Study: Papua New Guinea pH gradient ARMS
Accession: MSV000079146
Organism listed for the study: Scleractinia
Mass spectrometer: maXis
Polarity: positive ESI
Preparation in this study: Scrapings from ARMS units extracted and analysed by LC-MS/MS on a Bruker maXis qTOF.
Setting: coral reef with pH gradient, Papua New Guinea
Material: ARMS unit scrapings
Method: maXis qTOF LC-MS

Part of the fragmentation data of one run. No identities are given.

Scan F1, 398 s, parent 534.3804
532.332:8
505.840:5
504.833:5
473.291:6
472.289:11
461.294:5
459.281:4
458.192:5
404.961:4
357.671:5
287.173:5
268.166:4
258.109:9
237.151:4
199.046:4
186.078:4
184.073:93
166.066:4
124.999:10
107.088:4
105.114:4
104.106:100

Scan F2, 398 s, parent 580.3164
491.317:22
476.255:36
475.246:29
463.246:17
449.242:19
438.238:17
425.816:19
419.222:18
349.126:16
341.309:17
337.087:18
323.205:19
311.179:17
295.058:18
265.102:18
261.121:17
248.949:17
163.114:21
157.019:17
146.979:18
104.107:100
103.136:17

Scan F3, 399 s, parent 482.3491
480.374:36
462.193:20
449.235:22
421.237:19
420.217:33
409.189:18
402.190:17
342.306:17
341.309:81
330.209:20
310.310:18
275.166:19
268.170:19
185.075:23
184.101:21
184.072:81
168.077:47
150.067:65
137.127:23
124.997:67
113.131:19
104.105:100

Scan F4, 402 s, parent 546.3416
546.349:22
513.822:14
504.326:15
503.339:21
489.293:16
488.275:28
487.281:91
471.286:19
461.279:13
459.284:13
342.313:21
341.306:42
275.167:16
208.003:15
168.011:12
166.947:13
146.981:100
125.000:14
111.121:15
110.104:17
105.112:12
104.105:36

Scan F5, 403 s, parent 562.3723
505.319:11
505.253:3
504.418:4
504.313:20
503.913:3
503.309:100
503.249:4
480.374:3
459.294:5
448.224:3
365.190:3
352.882:3
312.913:3
295.212:3
261.186:3
252.103:4
235.035:4
226.938:3
181.023:3
146.982:4
135.001:4
104.107:27

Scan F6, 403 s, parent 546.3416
546.348:14
546.336:12
540.405:14
504.314:14
503.318:18
489.294:14
488.281:29
487.280:100
485.333:22
477.225:11
463.280:11
459.289:18
348.908:11
341.306:28
337.106:11
324.909:10
324.230:10
245.081:10
203.124:10
184.073:31
146.985:49
104.107:54

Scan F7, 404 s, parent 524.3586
522.385:8
506.354:10
480.373:6
465.339:5
447.282:6
342.321:6
324.903:6
283.220:6
228.039:6
186.076:7
185.077:7
184.074:100
181.098:6
178.094:7
173.079:6
166.061:6
158.965:6
155.008:6
150.074:6
125.001:6
109.097:6
104.107:36

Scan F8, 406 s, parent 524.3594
524.361:10
522.395:4
507.367:4
506.361:10
504.385:3
445.324:4
342.304:5
341.305:14
258.113:4
249.153:4
238.959:4
236.930:3
185.075:12
184.074:100
179.110:4
172.803:4
170.124:4
167.982:4
125.002:7
111.116:4
105.109:4
104.106:39

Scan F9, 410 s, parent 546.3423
544.374:9
517.793:7
489.283:6
488.276:42
487.279:100
486.307:25
485.302:46
441.276:7
434.231:10
366.209:7
356.873:7
344.892:6
341.307:12
319.213:7
298.692:6
276.892:6
244.909:6
239.091:8
184.072:23
146.983:25
105.107:13
104.107:43

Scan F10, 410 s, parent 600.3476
549.237:11
533.376:32
532.366:78
532.219:14
513.243:15
513.166:12
486.213:11
475.294:17
474.461:11
474.297:28
473.300:100
451.252:45
436.685:12
385.241:15
262.923:13
246.037:14
204.957:12
185.072:14
146.984:11
132.992:13
105.111:20
104.105:57

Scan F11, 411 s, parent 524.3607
524.366:8
522.390:14
506.358:10
447.296:12
342.306:5
341.316:6
335.163:8
286.273:5
270.325:5
259.115:5
200.948:5
196.072:6
185.074:10
184.073:100
174.949:5
166.058:5
124.998:16
117.107:5
116.107:9
109.099:5
105.109:8
104.106:58

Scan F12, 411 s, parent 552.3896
493.339:6
491.365:6
491.268:5
402.345:5
367.329:5
350.917:5
281.187:6
278.925:5
275.275:5
242.998:6
224.939:6
222.994:5
194.931:5
186.078:6
185.077:8
184.073:100
179.028:5
165.902:7
158.960:6
126.003:6
104.108:10
102.085:6

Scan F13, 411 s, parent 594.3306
532.303:11
497.215:12
492.375:22
489.284:15
449.238:16
443.214:12
433.242:16
422.156:11
396.229:12
392.874:17
378.862:13
343.913:13
313.056:13
249.156:15
236.975:14
173.110:16
154.935:13
150.101:12
135.119:15
133.088:15
105.108:12
104.107:100

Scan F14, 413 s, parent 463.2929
461.273:60
434.377:73
434.232:71
430.243:68
418.330:61
395.208:68
395.180:54
390.368:59
379.207:62
377.214:57
365.148:72
337.167:61
303.112:87
294.323:100
284.149:68
238.050:63
235.126:55
179.044:67
177.161:77
166.061:59
109.099:87
104.106:78

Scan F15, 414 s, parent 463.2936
463.298:100
444.222:17
425.146:10
419.107:12
417.154:12
408.186:11
392.283:18
365.185:9
346.368:9
343.138:17
327.228:10
312.313:13
294.315:33
274.928:14
263.910:14
254.142:14
235.064:14
225.037:17
186.999:13
185.053:19
150.128:10
104.102:14

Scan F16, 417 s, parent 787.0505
785.030:8
784.551:10
784.038:12
751.159:9
727.442:10
712.277:11
597.270:9
577.867:10
536.118:8
534.363:19
533.379:32
532.525:9
532.374:100
530.360:8
528.391:12
523.398:8
510.407:9
507.229:11
484.316:10
473.307:17
444.872:9
405.314:8

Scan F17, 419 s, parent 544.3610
501.297:11
498.489:10
498.196:11
488.260:13
487.307:13
486.295:26
485.301:100
473.295:30
457.259:12
437.829:13
385.464:11
363.164:12
353.307:10
328.687:11
296.875:11
256.017:9
245.214:10
184.079:11
146.981:10
105.109:23
104.106:39
98.097:11

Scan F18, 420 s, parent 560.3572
540.318:22
538.354:32
533.378:21
532.342:23
526.255:26
503.289:29
502.307:35
501.299:79
500.295:29
472.868:21
411.187:25
361.025:21
355.150:21
336.940:21
310.915:21
301.187:21
289.921:24
288.922:69
220.939:25
200.949:39
184.077:21
104.106:100

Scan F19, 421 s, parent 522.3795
505.377:8
481.301:7
456.322:9
448.854:10
441.271:8
435.213:8
410.852:8
321.132:9
297.238:7
275.176:12
262.921:8
184.117:7
184.071:68
168.077:14
150.067:8
124.998:20
116.107:14
108.085:7
107.971:8
105.117:8
104.107:100
45.969:10

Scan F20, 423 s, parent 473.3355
473.342:100
414.346:10
406.275:9
406.239:13
406.175:11
398.220:9
353.281:14
347.247:10
345.280:12
304.027:9
292.901:24
289.193:13
276.029:14
252.172:11
248.908:14
223.202:10
220.177:12
202.962:10
197.107:12
151.119:13
131.000:10
105.069:9

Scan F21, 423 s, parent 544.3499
544.355:42
541.402:22
501.284:26
491.237:17
487.313:65
485.298:39
464.304:26
433.116:22
385.179:18
357.321:23
353.326:19
345.288:18
326.890:22
292.019:20
262.925:23
186.078:21
185.075:32
184.076:28
122.102:19
116.105:19
105.108:18
104.106:100

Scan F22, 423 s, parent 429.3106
427.242:58
412.238:50
395.346:75
361.324:47
317.002:57
312.303:53
310.915:40
302.263:50
196.074:58
194.931:49
184.147:78
174.106:76
158.962:100

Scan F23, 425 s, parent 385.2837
356.258:58
336.331:50
331.215:60
330.831:29
330.343:53
329.128:51
324.315:43
289.166:66
282.310:100
271.121:51
208.991:44
203.010:53
199.054:31
186.135:60
180.089:21
169.005:49
127.008:42

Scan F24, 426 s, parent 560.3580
558.388:6
505.008:6
502.338:13
502.301:12
501.295:100
500.314:22
499.311:52
483.829:6
457.268:8
426.182:5
379.250:6
355.315:5
288.918:6
280.271:5
228.906:6
221.013:7
220.933:9
184.072:10
177.028:5
146.982:9
105.104:6
104.107:63

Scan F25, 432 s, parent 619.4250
617.439:74
617.394:57
575.016:91
556.268:63
547.124:60
534.209:79
519.359:69
488.007:81
481.286:82
473.035:90
419.231:60
359.874:79
330.908:85
315.170:84
314.140:71
288.920:69
278.910:71
259.103:56
253.103:63
226.944:54
184.075:100
104.108:72

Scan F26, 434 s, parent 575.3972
573.389:14
560.424:17
518.325:15
516.401:16
516.328:16
515.308:57
483.279:17
461.881:15
391.319:16
370.342:22
369.338:26
339.236:15
313.307:17
306.897:14
236.900:14
233.086:15
220.931:17
200.951:15
186.092:19
146.981:100
109.105:15
99.099:16

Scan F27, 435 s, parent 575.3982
573.448:27
516.319:33
515.308:100
502.840:19
474.284:20
472.128:22
441.130:20
401.264:21
397.216:20
369.329:33
333.228:22
297.246:21
288.927:35
270.966:18
262.919:22
249.147:29
240.102:23
221.117:28
184.077:18
158.962:19
146.981:82
104.110:27

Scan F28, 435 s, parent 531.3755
499.289:20
474.311:25
473.298:100
472.271:24
471.329:26
429.219:20
415.286:24
369.335:20
318.215:36
301.219:26
276.938:20
261.137:20
194.931:23
191.024:30
173.086:23
168.080:24
164.993:22
158.985:22
147.003:20
105.109:28
104.120:38
104.104:51

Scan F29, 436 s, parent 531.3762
491.313:27
489.295:34
487.311:21
474.580:22
474.320:21
473.305:100
461.235:24
413.318:19
410.337:21
367.318:24
332.901:28
330.914:24
319.199:31
284.105:20
279.918:19
260.932:20
258.933:24
236.930:20
212.946:19
194.931:23
174.950:28
104.108:75

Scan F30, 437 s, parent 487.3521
487.358:100
461.329:5
443.336:7
437.222:6
381.295:6
353.094:5
349.242:6
339.118:6
336.882:5
336.853:6
320.898:6
311.903:7
309.962:5
305.157:7
301.212:5
300.908:6
200.948:7
200.086:7
199.099:6
157.081:7
134.068:6
119.086:6

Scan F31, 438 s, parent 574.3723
574.379:27
522.956:7
517.314:13
516.313:25
515.605:6
515.310:100
459.241:6
443.156:6
412.869:6
369.346:20
359.081:6
354.255:7
321.144:8
303.126:6
278.139:7
245.112:6
241.109:6
239.126:6
236.924:6
146.981:26
105.106:6
104.108:52

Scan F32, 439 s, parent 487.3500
485.362:42
485.287:42
485.248:50
485.147:68
484.354:45
444.354:54
432.760:55
412.246:42
382.166:45
379.265:45
368.194:40
367.193:100
353.273:56
338.209:57
294.214:57
282.902:48
237.107:40
223.964:45
221.114:49
162.946:44
147.003:65
145.012:56

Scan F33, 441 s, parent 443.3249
443.331:100
441.280:10
441.188:7
440.068:8
426.148:6
404.139:9
360.858:11
349.847:8
341.253:8
331.261:9
304.040:6
281.190:8
272.094:6
261.130:8
206.964:9
198.952:10
181.092:9
179.139:9
173.094:8
168.932:11
132.989:8
109.099:8

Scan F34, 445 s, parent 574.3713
572.406:24
534.206:7
532.163:7
518.331:8
517.303:16
516.926:9
516.313:43
515.385:7
515.312:100
514.332:39
513.332:68
499.225:8
370.337:10
369.339:23
354.199:7
311.274:9
307.229:8
262.929:9
200.954:9
184.070:20
146.990:15
104.107:83

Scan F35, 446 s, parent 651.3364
649.429:28
584.428:28
544.830:33
535.312:30
490.290:36
489.333:32
471.280:46
455.814:31
423.139:28
399.234:35
394.231:32
370.342:30
366.160:28
283.020:100
267.004:34
265.012:84
226.954:36
203.047:39
184.891:32
176.997:30
164.916:40
161.080:35

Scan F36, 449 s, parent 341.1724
278.113:44
271.111:55
261.119:74
257.117:62
251.088:100
245.084:57
223.070:47
205.057:51
195.068:41
193.055:62
192.049:62
184.042:78
183.038:46
179.100:43
165.025:49
153.018:52
133.028:59
131.083:58
119.083:61
107.086:49
105.002:91
97.967:63

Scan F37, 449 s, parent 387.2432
367.228:7
360.195:13
359.249:10
359.189:14
347.207:6
342.184:18
341.179:100
323.159:12
263.094:7
262.091:6
242.201:6
233.074:6
232.066:6
206.062:6
193.057:6
190.055:6
187.076:7
175.077:7
165.026:6
156.107:6
135.121:6
111.978:7

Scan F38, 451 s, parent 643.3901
516.324:9
515.307:8
493.261:8
471.127:8
440.325:10
415.275:8
402.342:9
373.263:8
371.354:8
360.192:9
359.194:13
358.128:9
348.205:8
343.180:12
342.183:29
341.178:100
325.202:9
304.921:8
303.240:9
225.131:8
215.063:9
200.951:9

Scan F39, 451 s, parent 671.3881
667.393:11
651.417:13
601.416:9
578.174:11
530.278:9
493.266:10
409.222:11
405.194:14
398.895:11
348.201:25
347.199:100
343.129:9
341.177:20
281.165:10
273.035:13
258.079:11
237.163:11
228.142:10
226.956:11
218.106:9
163.145:10
104.108:12

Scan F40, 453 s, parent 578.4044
578.407:43
560.414:9
517.319:10
507.279:11
313.931:9
304.917:11
285.175:22
268.168:9
267.162:25
239.958:10
220.943:9
199.144:11
186.076:10
184.101:10
184.073:100
172.877:9
142.999:11
135.082:11
124.998:10
106.085:9
105.104:13
104.108:20

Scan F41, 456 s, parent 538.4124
536.328:3
535.330:6
521.427:2
521.391:4
520.396:3
395.481:3
281.168:3
258.107:3
216.985:3
200.958:2
187.084:3
186.081:3
184.073:37
166.063:3
158.965:4
146.982:3
125.994:2
125.001:9
104.107:100
101.064:3
97.026:2
52.056:3

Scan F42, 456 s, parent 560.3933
503.342:6
502.336:31
501.332:100
500.162:3
498.348:4
447.099:4
426.244:4
409.149:4
376.889:5
361.828:4
355.180:4
340.927:5
306.182:5
285.103:4
224.927:4
221.091:6
200.952:13
168.080:5
158.961:6
146.979:12
105.107:5
104.107:33

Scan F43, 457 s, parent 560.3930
558.402:3
503.327:8
502.329:31
501.420:6
501.331:100
500.477:3
500.283:3
495.073:3
484.318:3
457.293:3
454.246:4
316.959:3
305.242:3
304.259:3
288.916:7
285.932:3
194.936:3
173.068:3
147.984:3
146.980:3
105.108:4
104.106:34

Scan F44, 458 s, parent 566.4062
566.413:18
548.402:6
501.323:5
440.807:5
383.350:6
316.233:5
306.707:5
295.902:5
289.152:6
258.103:9
226.956:9
186.129:8
185.075:11
184.073:100
167.979:6
164.112:6
158.962:11
125.001:8
106.109:6
105.117:6
105.103:5
104.107:23

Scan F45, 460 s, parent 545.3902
545.398:100
504.317:13
499.302:18
489.310:11
488.338:16
487.315:22
487.257:12
463.252:10
390.870:10
330.204:10
324.898:12
312.277:15
225.111:13
187.100:11
178.998:10
176.990:12
168.077:11
164.007:17
158.957:10
157.100:15
135.005:11
117.053:15

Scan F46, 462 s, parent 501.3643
501.368:100
498.697:8
463.326:13
458.334:8
445.264:8
437.283:8
373.203:9
349.944:10
329.214:9
305.134:6
301.211:7
299.232:7
297.180:9
240.237:7
240.089:7
239.001:9
237.027:10
173.086:13
162.043:11
158.961:10
150.972:8
119.083:11

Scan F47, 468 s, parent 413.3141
413.320:100
411.276:13
405.381:26
397.331:19
368.205:36
367.281:20
367.186:55
362.198:23
355.183:21
349.230:22
339.157:14
334.992:15
302.193:21
295.194:17
242.064:14
194.931:13
178.097:14
165.067:14
160.116:14
147.117:13
123.039:18
98.988:19

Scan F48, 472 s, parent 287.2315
213.157:14
205.162:15
187.075:20
185.137:19
171.115:17
161.102:14
157.104:31
147.078:18
146.109:23
145.099:20
143.085:35
142.074:30
131.082:27
129.069:15
123.115:16
121.101:16
119.086:18
118.080:17
106.070:16
105.069:100
97.067:14
91.055:16

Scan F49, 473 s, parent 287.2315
259.206:14
244.217:15
203.137:16
185.134:16
161.122:14
158.112:20
157.102:14
155.079:14
145.099:23
143.083:27
142.081:37
133.104:15
131.084:60
130.072:18
129.071:51
121.104:16
118.076:15
117.067:32
105.068:100
103.057:16
91.055:16
59.091:20

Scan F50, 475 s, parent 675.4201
576.485:8
557.144:13
531.405:10
531.331:7
493.159:12
446.901:11
440.909:8
407.279:12
378.913:8
373.208:8
372.159:9
350.212:26
349.212:100
347.247:7
344.194:9
343.183:11
317.247:9
306.684:11
293.249:9
287.241:10
275.272:8
244.187:8

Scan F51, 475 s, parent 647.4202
645.310:14
589.440:11
578.436:12
557.210:10
465.330:14
437.243:10
372.889:10
362.210:12
361.212:19
350.220:12
349.209:14
344.202:9
343.196:100
328.216:12
327.336:9
327.254:10
327.207:12
325.223:9
311.270:9
288.940:15
249.028:10
242.941:9

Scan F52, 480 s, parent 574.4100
572.317:14
571.337:14
522.042:12
517.343:25
516.339:17
515.347:100
421.304:11
413.278:16
357.243:16
331.266:15
330.908:15
311.225:14
304.913:12
226.956:11
209.018:13
200.959:20
191.069:12
158.960:17
153.057:14
148.082:11
125.000:13
104.110:25

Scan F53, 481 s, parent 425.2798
344.191:78
341.817:58
339.312:66
336.255:69
315.124:100
314.926:61
309.223:84
302.153:69
301.130:91
282.876:66
244.915:94
221.114:59
220.934:89
210.135:67
191.113:58
171.002:83
167.101:75
162.140:97
159.113:67
140.066:78
132.990:75
113.004:58

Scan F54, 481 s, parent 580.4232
580.428:36
578.465:30
497.278:12
461.163:13
397.366:16
334.290:11
306.946:13
265.968:13
243.945:14
240.111:17
239.957:14
226.947:12
220.951:14
207.068:14
200.951:15
193.046:15
185.079:15
184.073:100
173.105:15
124.996:13
105.106:12
104.106:52

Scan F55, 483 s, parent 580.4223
580.431:23
578.651:8
578.462:15
534.266:8
513.360:8
510.267:10
455.351:14
438.267:8
398.375:8
397.367:8
379.222:25
378.928:8
310.929:10
308.953:9
239.978:10
226.952:9
216.943:9
184.075:100
173.078:10
158.967:9
105.109:10
104.106:24

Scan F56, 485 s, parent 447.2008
445.295:13
444.238:15
431.321:15
394.263:16
381.220:13
380.233:20
379.219:100
369.113:19
359.224:17
343.379:13
341.206:12
339.759:12
319.164:18
313.219:12
292.901:13
273.071:13
242.932:15
226.952:17
207.997:16
177.004:12
159.118:19
112.972:12

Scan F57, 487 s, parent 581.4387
579.391:6
562.425:6
547.348:7
445.343:7
444.170:7
443.165:6
378.933:8
316.224:6
315.216:6
314.273:6
314.215:19
313.212:100
279.166:8
277.142:6
263.220:6
263.130:7
246.923:6
243.942:7
184.073:19
131.085:6
105.106:14
104.106:10

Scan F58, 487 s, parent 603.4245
543.335:35
541.358:19
474.301:12
428.874:13
417.176:13
353.181:13
321.287:12
314.212:30
313.213:100
278.246:12
262.921:15
243.137:12
233.229:12
184.110:11
184.075:31
179.148:12
159.116:12
145.101:12
137.100:14
135.004:14
125.096:12
104.107:29

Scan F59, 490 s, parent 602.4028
602.405:17
547.333:20
545.909:16
543.339:100
542.367:17
542.330:18
541.857:17
523.184:17
488.244:15
349.216:13
333.312:16
330.846:16
327.938:17
311.183:16
304.920:23
243.945:15
210.130:15
194.937:17
158.968:15
106.112:20
105.114:13
104.106:47

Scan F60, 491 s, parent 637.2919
637.300:48
584.247:9
583.251:24
582.251:45
581.240:100
579.403:13
557.332:10
526.188:33
525.181:47
469.125:8
439.164:8
394.081:9
364.229:9
363.223:23
357.197:9
347.281:9
338.023:9
316.078:10
307.266:12
227.959:9
226.946:18
158.964:19

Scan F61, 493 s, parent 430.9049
429.348:10
429.257:12
428.311:15
364.228:26
363.229:99
362.744:10
359.096:12
317.136:9
303.230:16
296.869:8
294.959:11
294.925:15
265.073:11
263.194:8
262.913:13
249.110:10
246.916:10
226.953:100
184.072:8
165.088:14
159.965:13
158.965:59

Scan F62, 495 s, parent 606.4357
606.443:19
603.301:10
585.326:9
517.423:9
494.167:9
453.175:8
389.229:8
336.936:15
335.268:10
331.324:9
310.913:8
265.958:9
258.118:8
250.163:8
226.951:14
220.934:9
200.950:39
186.081:11
184.073:100
159.116:11
132.985:9
104.109:13

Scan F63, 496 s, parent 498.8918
497.319:100
497.176:14
455.250:18
439.306:13
433.250:16
431.189:10
420.980:16
413.250:19
377.895:10
372.252:16
371.155:13
366.701:9
363.224:10
311.162:17
294.940:17
228.957:6
227.949:19
226.952:88
175.145:16
160.003:7
158.965:20
